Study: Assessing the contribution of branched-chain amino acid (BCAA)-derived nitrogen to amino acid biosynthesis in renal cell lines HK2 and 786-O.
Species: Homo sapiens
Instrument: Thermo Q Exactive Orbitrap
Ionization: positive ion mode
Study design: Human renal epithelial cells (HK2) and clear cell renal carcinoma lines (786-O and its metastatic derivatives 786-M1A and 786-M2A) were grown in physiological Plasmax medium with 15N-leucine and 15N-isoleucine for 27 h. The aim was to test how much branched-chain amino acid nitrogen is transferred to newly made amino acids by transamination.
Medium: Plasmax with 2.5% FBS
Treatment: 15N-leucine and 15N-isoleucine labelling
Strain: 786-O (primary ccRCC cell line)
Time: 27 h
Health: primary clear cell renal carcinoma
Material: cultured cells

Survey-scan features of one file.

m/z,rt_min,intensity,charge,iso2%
234.110,11.48,7.7e4,-,-
402.145,11.50,1.1e5,-,-
241.030,11.50,7.8e4,-,-
190.992,11.52,2.1e5,-,-
178.058,11.52,1.6e5,-,-
468.388,11.52,1.3e5,-,-
260.052,11.52,1.2e5,-,-
432.067,11.52,1.1e5,-,-
88.075,11.54,6.7e5,-,-
298.095,11.54,3.1e5,-,-
383.114,11.54,1.3e5,-,-
184.091,11.54,1.2e5,-,-
245.060,11.54,1.2e5,-,-
260.043,11.54,1.2e5,-,-
300.035,11.54,1.1e5,-,-
275.102,11.56,7.9e5,-,-
112.050,11.56,1.9e5,-,-
275.257,11.56,1.3e5,-,-
276.118,11.56,1.2e5,-,-
349.065,11.56,1.1e5,-,-
214.968,11.56,1.1e5,-,-
431.071,11.58,4.1e5,-,-
184.098,11.58,3.8e5,-,-
212.126,11.58,2.2e5,-,-
301.069,11.58,1.8e5,-,-
308.063,11.58,1.3e5,-,-
234.113,11.58,1.0e5,-,-
158.173,11.58,9.7e4,-,-
304.210,11.58,9.4e4,-,-
102.074,11.58,8.2e4,-,-
383.216,11.58,8.1e4,-,-
213.159,11.58,7.8e4,-,-
193.094,11.60,6.7e5,-,-
652.050,11.60,3.9e5,1,-
348.069,11.60,3.6e5,-,-
250.092,11.60,2.8e5,-,-
144.065,11.60,2.3e5,-,-
405.198,11.60,2.1e5,-,-
199.083,11.60,1.8e5,-,-
168.065,11.60,1.6e5,-,-
423.032,11.60,1.2e5,-,-
237.075,11.60,1.2e5,-,-
251.089,11.60,1.2e5,-,-
224.136,11.60,1.1e5,-,-
299.092,11.60,1.1e5,-,-
228.268,11.60,9.9e4,-,-
172.169,11.60,8.2e4,-,-
212.178,11.60,7.8e4,-,-
630.068,11.62,8.1e5,1,9
162.112,11.62,8.1e5,-,-
138.054,11.62,6.7e5,-,-
422.034,11.62,6.4e5,-,-
280.091,11.62,4.5e5,-,-
405.008,11.62,3.2e5,-,-
236.080,11.62,2.0e5,-,-
184.050,11.62,1.5e5,-,-
159.149,11.62,1.1e5,-,-
646.033,11.62,8.3e4,-,-
674.032,11.64,2.5e5,1,-
183.101,11.64,1.4e5,-,-
117.066,11.64,9.4e4,-,-
333.188,11.64,8.3e4,-,-
209.068,11.64,7.8e4,-,-
212.042,11.67,4.5e5,-,-
338.265,11.67,1.4e5,-,-
364.120,11.67,1.4e5,-,-
157.097,11.67,1.2e5,-,-
126.054,11.67,1.2e5,-,-
88.050,11.67,1.1e5,-,-
109.076,11.67,9.2e4,-,-
105.042,11.67,8.0e4,-,-
156.138,11.69,3.2e5,-,-
151.096,11.69,3.0e5,-,-
170.128,11.69,1.5e5,-,-
144.992,11.69,1.2e5,-,-
160.096,11.69,1.0e5,-,-
212.060,11.69,9.7e4,-,-
137.079,11.69,9.2e4,-,-
261.159,11.69,9.2e4,-,-
228.083,11.69,8.7e4,-,-
246.132,11.69,7.8e4,-,-
98.984,11.71,8.0e5,-,-
104.107,11.71,7.9e5,-,-
158.153,11.71,5.3e5,-,-
310.234,11.71,3.6e5,-,-
239.148,11.71,1.8e5,-,-
350.986,11.71,1.4e5,-,-
158.164,11.71,1.4e5,-,-
174.112,11.71,9.4e4,-,-
199.179,11.71,8.9e4,-,-
262.150,11.71,7.8e4,-,-
327.026,11.71,7.7e4,-,-
145.097,11.73,1.2e5,-,-
283.164,11.73,1.1e5,-,-
334.001,11.73,7.8e4,-,-
324.058,11.75,3.2e5,-,-
615.152,11.75,2.8e5,1,-
274.091,11.75,1.7e5,-,-
129.077,11.75,1.2e5,-,-
191.127,11.75,9.1e4,-,-
614.481,11.75,7.8e4,-,-
129.138,11.77,6.3e5,-,-
292.102,11.77,1.3e5,-,-
92.070,11.77,1.2e5,-,-
245.185,11.77,8.9e4,-,-
141.113,11.79,1.0e6,-,-
234.917,11.79,3.0e5,-,-
112.112,11.79,2.3e5,-,-
220.169,11.79,1.2e5,-,-
310.206,11.79,1.2e5,-,-
254.173,11.79,9.6e4,-,-
112.069,11.79,9.1e4,-,-
187.143,11.79,8.5e4,-,-
203.222,11.81,1.7e5,-,-
176.989,11.81,9.1e4,-,-
274.909,11.84,1.8e5,-,-
168.945,11.84,1.7e5,-,-
136.949,11.84,9.1e4,-,-
186.943,11.84,7.8e4,-,-
154.122,11.84,7.8e4,-,-
86.096,11.86,3.7e5,-,-
308.884,11.86,1.6e5,-,-
413.264,11.86,1.3e5,-,-
137.983,11.86,1.3e5,-,-
162.928,11.86,1.1e5,-,-
374.856,11.86,1.1e5,-,-
199.179,11.86,9.2e4,-,-
122.081,11.88,2.3e5,-,-
268.892,11.88,2.0e5,-,-
203.955,11.88,1.1e5,-,-
144.927,11.88,7.9e4,-,-
309.202,11.90,6.1e5,-,-
202.921,11.90,3.7e5,-,-
147.162,11.90,3.2e5,-,-
348.988,11.90,1.6e5,-,-
160.180,11.90,1.6e5,-,-
97.039,11.90,1.1e5,-,-
143.039,11.90,9.0e4,-,-
311.237,11.90,7.9e4,-,-
242.913,11.90,7.8e4,-,-
335.072,11.92,2.8e5,-,-
316.187,11.92,1.5e5,-,-
261.159,11.92,8.5e4,-,-
232.139,11.94,4.1e5,-,-
240.966,11.94,1.2e5,-,-
306.937,11.94,9.3e4,-,-
335.156,11.96,2.1e5,-,-
200.974,11.96,1.8e5,-,-
104.110,11.96,1.2e5,-,-
140.021,11.96,1.1e5,-,-
202.068,11.96,1.0e5,-,-
301.140,11.96,8.7e4,-,-
162.112,11.98,4.8e5,-,-
279.685,11.98,3.0e5,2,-
178.992,11.98,2.2e5,-,-
105.042,11.98,9.1e4,-,-
235.153,11.98,8.8e4,-,-
189.073,11.98,8.4e4,-,-
163.053,11.98,7.9e4,-,-
164.929,12.01,2.4e5,-,-
132.101,12.01,1.3e5,-,-
277.094,12.01,1.2e5,-,-
143.106,12.01,1.0e5,-,-
132.114,12.03,5.9e5,-,-
290.145,12.03,2.1e5,-,-
240.169,12.03,1.2e5,-,-
115.088,12.03,8.5e4,-,-
166.064,12.03,8.0e4,-,-
264.120,12.05,7.5e5,-,-
98.984,12.05,7.4e5,-,-
342.201,12.05,1.7e5,-,-
184.064,12.05,1.5e5,-,-
120.065,12.05,1.3e5,-,-
142.026,12.05,1.1e5,-,-
233.149,12.05,1.0e5,-,-
300.890,12.05,8.0e4,-,-
309.086,12.07,8.4e5,-,-
149.057,12.07,6.6e5,-,-
147.076,12.07,6.1e5,-,-
500.815,12.07,1.4e5,-,-
237.195,12.07,1.3e5,-,-
639.122,12.07,1.1e5,-,-
218.109,12.07,9.0e4,-,-
130.049,12.09,9.9e5,-,-
289.255,12.09,2.6e5,-,-
115.094,12.09,2.1e5,-,-
184.064,12.09,1.3e5,-,-
171.076,12.09,1.3e5,-,-
184.097,12.09,9.0e4,-,-
177.112,12.09,8.1e4,-,-
245.055,12.11,1.3e5,-,-
220.177,12.11,1.0e5,-,-
154.086,12.13,1.1e5,-,-
260.127,12.13,1.1e5,-,-
277.179,12.13,9.4e4,-,-
204.086,12.15,4.0e5,-,-
232.190,12.15,3.3e5,-,-
172.096,12.15,3.0e5,-,-
138.054,12.15,1.6e5,-,-
160.042,12.15,1.5e5,-,-
